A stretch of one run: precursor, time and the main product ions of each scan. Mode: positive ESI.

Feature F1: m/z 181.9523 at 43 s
[94.9995,0.08]
[97.9683,1.00]
[98.9682,0.07]
[100.9316,0.20]
[113.9626,0.23]
[116.9721,0.07]
[118.9411,0.23]
[135.0909,0.06]
[138.9276,0.07]
[140.9310,0.07]
[141.9575,0.24]
[141.9925,0.10]
[142.9059,0.08]
[142.9606,0.07]
[157.9837,0.09]
[159.0448,0.08]
[159.9643,0.07]
[161.9079,0.07]

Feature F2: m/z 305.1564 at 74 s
[101.9981,0.10]
[112.0786,0.11]
[129.8814,0.11]
[130.0876,0.14]
[142.0850,0.10]
[144.1014,0.10]
[147.0876,0.10]
[172.1000,0.13]
[173.9224,0.11]
[175.0015,0.10]
[188.9426,0.14]
[196.9607,0.11]
[209.0703,0.10]
[211.1452,0.10]
[213.1106,0.10]
[230.9499,0.10]
[302.8021,0.11]
[305.1575,1.00]

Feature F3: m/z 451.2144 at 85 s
[95.0615,0.07]
[172.0961,0.23]
[199.0361,0.07]
[212.0093,0.07]
[254.1019,0.15]
[256.0893,0.07]
[268.9226,0.08]
[277.9550,0.08]
[295.0761,0.08]
[305.9336,0.07]
[311.1045,0.07]
[341.2286,0.07]
[343.1172,0.07]
[385.2523,0.07]
[393.2098,0.11]
[435.2213,0.09]
[435.2550,0.09]
[451.2138,1.00]

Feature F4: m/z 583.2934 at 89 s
[101.1087,0.07]
[107.0459,0.07]
[172.0958,0.17]
[177.1116,0.07]
[178.0254,0.09]
[199.1428,0.07]
[199.2158,0.07]
[203.0667,0.07]
[211.1478,0.07]
[315.1003,0.07]
[411.6835,0.08]
[454.4053,0.09]
[525.2834,0.21]
[526.2880,0.11]
[530.3065,0.09]
[539.2380,0.07]
[567.2908,0.10]
[583.2906,1.00]

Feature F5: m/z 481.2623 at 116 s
[118.0918,0.10]
[129.1011,0.11]
[178.0918,0.09]
[213.0963,0.09]
[221.9852,0.10]
[227.0845,0.10]
[250.1157,0.09]
[254.1031,0.12]
[259.0340,0.10]
[278.8906,0.09]
[283.0790,0.09]
[289.1276,0.09]
[302.8403,0.09]
[311.9748,0.10]
[332.8813,0.10]
[442.9906,0.09]
[450.1273,0.09]
[481.2631,1.00]

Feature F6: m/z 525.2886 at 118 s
[100.9807,0.09]
[129.0693,0.08]
[149.0540,0.13]
[173.0974,0.13]
[183.1459,0.08]
[192.1061,0.09]
[197.1141,0.09]
[249.1136,0.09]
[261.1045,0.08]
[270.2018,0.12]
[277.0012,0.08]
[294.0831,0.08]
[311.0061,0.08]
[323.0750,0.08]
[383.9071,0.10]
[485.0931,0.08]
[517.2224,0.09]
[525.2881,1.00]

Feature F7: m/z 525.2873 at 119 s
[116.9623,0.08]
[129.1053,0.09]
[139.0869,0.08]
[155.0095,0.08]
[159.0923,0.16]
[181.2033,0.10]
[188.1099,0.09]
[213.1335,0.08]
[226.0727,0.09]
[249.1134,0.10]
[279.0792,0.09]
[289.1405,0.09]
[296.2555,0.08]
[332.1521,0.09]
[396.2141,0.12]
[397.0257,0.08]
[515.2483,0.08]
[525.2853,1.00]

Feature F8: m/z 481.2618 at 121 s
[130.8322,0.06]
[139.0354,0.06]
[142.0257,0.08]
[168.0712,0.06]
[213.0118,0.07]
[215.8469,0.06]
[229.1166,0.06]
[250.1730,0.11]
[251.1822,0.06]
[265.1834,0.09]
[267.1097,0.07]
[334.9622,0.06]
[340.2288,0.06]
[377.9131,0.06]
[421.0117,0.07]
[422.2892,0.07]
[463.2526,0.09]
[481.2614,1.00]

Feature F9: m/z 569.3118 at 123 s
[110.0695,0.12]
[145.0646,0.13]
[158.0786,0.18]
[162.9973,0.14]
[181.9534,0.11]
[227.0213,0.12]
[279.1492,0.11]
[284.9311,0.11]
[294.1172,0.13]
[296.9323,0.11]
[325.1075,0.11]
[367.1766,0.12]
[375.0118,0.12]
[377.3492,0.13]
[387.0410,0.11]
[450.7342,0.11]
[509.2830,0.12]
[569.3101,1.00]

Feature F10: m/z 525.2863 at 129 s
[96.0856,0.09]
[101.0706,0.08]
[120.0939,0.08]
[153.0779,0.07]
[170.0926,0.08]
[172.0955,0.13]
[184.1076,0.09]
[256.2323,0.09]
[259.1317,0.08]
[273.1407,0.07]
[297.1557,0.09]
[355.1020,0.08]
[397.1093,0.08]
[433.9453,0.08]
[438.0087,0.08]
[463.2314,0.08]
[510.2750,0.07]
[525.2884,1.00]

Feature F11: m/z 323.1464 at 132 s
[128.0663,0.08]
[163.1445,0.07]
[172.9588,0.08]
[185.1339,0.07]
[199.7742,0.07]
[200.9785,0.07]
[205.0855,0.08]
[218.2072,0.07]
[227.1351,0.08]
[227.9837,0.09]
[230.0986,0.09]
[231.0826,0.09]
[251.1238,0.20]
[280.9022,0.10]
[287.1937,0.07]
[308.1419,0.07]
[313.7499,0.09]
[323.1465,1.00]

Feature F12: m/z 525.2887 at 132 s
[101.0566,0.09]
[130.0921,0.10]
[201.2576,0.09]
[207.1145,0.10]
[215.1058,0.10]
[219.1151,0.09]
[249.1229,0.10]
[277.1137,0.09]
[321.0736,0.09]
[412.1187,0.09]
[433.0926,0.10]
[435.0598,0.09]
[443.7224,0.11]
[447.6840,0.09]
[497.2961,0.11]
[504.4273,0.10]
[523.4761,0.14]
[525.2872,1.00]

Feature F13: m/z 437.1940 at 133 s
[93.0508,0.11]
[116.0677,0.11]
[125.0653,0.14]
[131.0871,0.11]
[158.0816,0.12]
[168.9900,0.11]
[194.0811,0.11]
[225.1245,0.11]
[265.1624,0.10]
[268.2611,0.10]
[296.2278,0.10]
[317.1661,0.10]
[357.2628,0.14]
[382.2459,0.11]
[388.3484,0.13]
[408.1455,0.10]
[421.3831,0.11]
[437.1926,1.00]

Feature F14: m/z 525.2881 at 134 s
[123.1167,0.07]
[151.1069,0.07]
[151.1484,0.09]
[157.0456,0.07]
[164.9242,0.08]
[251.1760,0.08]
[253.1204,0.08]
[265.1577,0.08]
[291.1927,0.09]
[293.2111,0.08]
[293.2452,0.08]
[299.1512,0.09]
[301.1388,0.10]
[332.0059,0.10]
[365.2307,0.08]
[417.1582,0.09]
[480.2325,0.07]
[525.2866,1.00]

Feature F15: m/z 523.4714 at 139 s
[95.0828,0.44]
[97.0995,0.43]
[157.0481,0.56]
[177.1140,0.56]
[186.1149,0.42]
[204.0591,0.44]
[226.0699,0.46]
[255.2246,0.43]
[301.1331,0.76]
[315.1458,0.41]
[327.1969,0.52]
[346.1503,0.46]
[348.0279,0.56]
[348.1465,0.43]
[366.2076,0.62]
[389.2458,0.42]
[476.8407,0.53]
[523.4659,1.00]

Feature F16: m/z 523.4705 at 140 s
[109.0997,0.50]
[121.0323,0.62]
[123.1156,0.56]
[127.9470,0.52]
[130.0852,0.50]
[163.1419,0.56]
[172.0959,0.77]
[177.0451,0.50]
[183.0435,0.81]
[227.1589,0.52]
[256.1048,0.56]
[289.1810,0.50]
[305.2068,0.55]
[337.9627,0.51]
[344.6906,0.60]
[353.2311,0.60]
[410.0414,0.81]
[523.4767,1.00]

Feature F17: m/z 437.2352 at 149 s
[164.0293,0.09]
[172.0966,0.08]
[185.1040,0.09]
[205.1139,0.08]
[256.0063,0.08]
[261.1365,0.08]
[267.0415,0.07]
[288.1477,0.08]
[303.1235,0.07]
[324.1834,0.08]
[325.1898,0.08]
[325.2185,0.07]
[335.1295,0.07]
[341.1570,0.07]
[377.2629,0.08]
[390.1914,0.08]
[391.2436,0.07]
[437.2345,1.00]

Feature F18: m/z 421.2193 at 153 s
[122.1194,0.08]
[149.0267,0.08]
[167.0881,0.10]
[175.1458,0.08]
[177.1297,0.08]
[211.0665,0.09]
[218.9858,0.08]
[223.1382,0.11]
[245.2007,0.08]
[270.0381,0.08]
[277.0671,0.09]
[277.1664,0.11]
[335.9922,0.08]
[349.1900,0.10]
[363.2552,0.09]
[387.2479,0.10]
[419.2959,0.09]
[421.2180,1.00]

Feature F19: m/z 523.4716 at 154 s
[97.0976,0.27]
[109.0990,0.28]
[111.1210,0.27]
[137.1364,0.37]
[143.1390,0.31]
[172.0950,0.49]
[184.8927,0.32]
[215.1409,0.28]
[225.2287,0.27]
[293.1737,0.28]
[301.1445,0.33]
[329.2389,0.30]
[342.2928,0.30]
[355.2256,0.27]
[371.8018,0.30]
[433.3038,0.27]
[511.0342,0.28]
[523.4755,1.00]

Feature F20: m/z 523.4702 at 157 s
[99.0801,0.23]
[109.1033,0.25]
[123.1194,0.32]
[165.1640,0.25]
[172.0938,0.31]
[180.0759,0.23]
[207.1431,0.23]
[207.2135,0.33]
[213.1017,0.23]
[249.1086,0.26]
[301.1412,0.66]
[301.1729,0.24]
[345.2152,0.23]
[369.1272,0.23]
[448.6686,0.23]
[453.2021,0.22]
[467.2573,0.22]
[523.4683,1.00]

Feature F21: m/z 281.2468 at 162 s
[99.0801,0.07]
[107.0890,0.08]
[125.0942,0.08]
[132.0927,0.09]
[134.0999,0.07]
[143.0819,0.12]
[149.0237,1.00]
[149.1302,0.12]
[150.0262,0.10]
[160.1196,0.07]
[177.1537,0.07]
[197.0862,0.07]
[199.2212,0.07]
[203.8747,0.07]
[213.8831,0.08]
[214.1274,0.08]
[245.0952,0.07]
[253.1109,0.07]

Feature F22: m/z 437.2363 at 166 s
[95.0867,0.07]
[98.0617,0.08]
[137.1271,0.07]
[147.1212,0.08]
[162.1356,0.07]
[184.8972,0.08]
[232.1748,0.07]
[233.0328,0.09]
[243.1851,0.07]
[266.1069,0.09]
[287.1904,0.07]
[295.1443,0.08]
[327.1790,0.08]
[374.3127,0.08]
[379.0503,0.08]
[419.2617,0.07]
[434.2401,0.07]
[437.2343,1.00]

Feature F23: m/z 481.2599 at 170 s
[123.1099,0.04]
[125.0563,0.04]
[135.1162,0.04]
[139.0775,0.06]
[159.0397,0.05]
[163.9045,0.04]
[209.1936,0.04]
[258.1384,0.04]
[267.0641,0.04]
[287.1575,0.04]
[294.2567,0.05]
[297.1314,0.04]
[357.1723,0.04]
[437.2390,0.04]
[438.2371,0.04]
[439.1239,0.04]
[441.1590,0.04]
[481.2603,1.00]

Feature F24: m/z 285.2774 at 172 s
[91.0558,0.58]
[93.0676,0.70]
[95.0886,0.72]
[131.0838,0.58]
[133.1020,0.86]
[149.0951,0.79]
[157.0994,0.91]
[159.0831,0.73]
[161.0979,0.74]
[161.1322,0.95]
[173.1295,1.00]
[177.1265,0.79]
[189.1592,0.75]
[215.1467,0.59]
[239.0242,0.58]
[241.1834,0.58]
[243.1743,0.92]
[283.2033,0.82]

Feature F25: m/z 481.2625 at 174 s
[168.1460,0.08]
[172.1003,0.09]
[174.1373,0.08]
[197.1280,0.08]
[207.1775,0.09]
[223.1771,0.08]
[237.1014,0.08]
[260.0616,0.08]
[279.1293,0.08]
[281.7891,0.10]
[321.2375,0.08]
[343.2325,0.10]
[369.3451,0.09]
[407.9287,0.08]
[413.2899,0.08]
[433.8625,0.09]
[479.2744,0.09]
[481.2606,1.00]

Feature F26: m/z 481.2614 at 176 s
[97.0663,0.06]
[123.1167,0.06]
[172.0975,0.11]
[189.1259,0.07]
[272.1463,0.06]
[305.1622,0.06]
[307.1795,0.07]
[321.3176,0.06]
[324.1515,0.06]
[325.2690,0.06]
[343.2178,0.11]
[365.2195,0.08]
[371.7865,0.11]
[421.2119,0.06]
[462.1797,0.06]
[464.3917,0.07]
[479.4416,0.09]
[481.2615,1.00]

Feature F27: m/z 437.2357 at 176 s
[88.0817,0.06]
[99.0524,0.06]
[109.0983,0.06]
[113.0614,0.06]
[141.1293,0.09]
[150.0921,0.07]
[152.1006,0.07]
[184.8870,0.08]
[188.8197,0.07]
[213.1309,0.06]
[222.0857,0.07]
[277.1701,0.07]
[319.2669,0.08]
[327.2222,0.07]
[347.2201,0.06]
[417.3654,0.06]
[435.3147,0.06]
[437.2347,1.00]

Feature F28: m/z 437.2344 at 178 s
[111.0434,0.07]
[119.0851,0.07]
[145.1028,0.07]
[155.0317,0.07]
[164.1514,0.07]
[177.0504,0.07]
[184.8949,0.10]
[205.1850,0.07]
[212.0901,0.07]
[256.2194,0.07]
[315.2515,0.07]
[324.9066,0.08]
[333.3559,0.07]
[389.2627,0.08]
[392.3618,0.08]
[394.3014,0.08]
[434.3798,0.08]
[437.2370,1.00]

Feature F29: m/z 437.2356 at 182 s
[110.0696,0.09]
[120.0918,0.08]
[147.1153,0.09]
[149.1558,0.09]
[158.9847,0.08]
[172.1154,0.10]
[184.8856,0.19]
[242.2871,0.08]
[268.1148,0.09]
[277.1966,0.09]
[295.2366,0.08]
[300.1996,0.12]
[305.2421,0.10]
[325.1149,0.10]
[331.0232,0.09]
[391.3510,0.08]
[434.2893,0.12]
[437.2355,1.00]

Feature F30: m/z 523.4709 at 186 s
[54.9581,0.20]
[97.1036,0.37]
[141.1436,0.24]
[145.1055,0.20]
[158.0838,0.22]
[158.9723,0.22]
[165.1721,0.22]
[184.8888,0.50]
[205.1598,0.20]
[225.2209,0.21]
[226.2406,0.21]
[307.1763,0.21]
[309.2073,0.22]
[313.3421,0.20]
[353.2319,0.22]
[385.1706,0.23]
[461.4197,0.20]
[523.4686,1.00]

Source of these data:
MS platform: maXis
Run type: blank
Title: Cave Bacteria Metabolic Profiling
Tags: Cave Bacteria
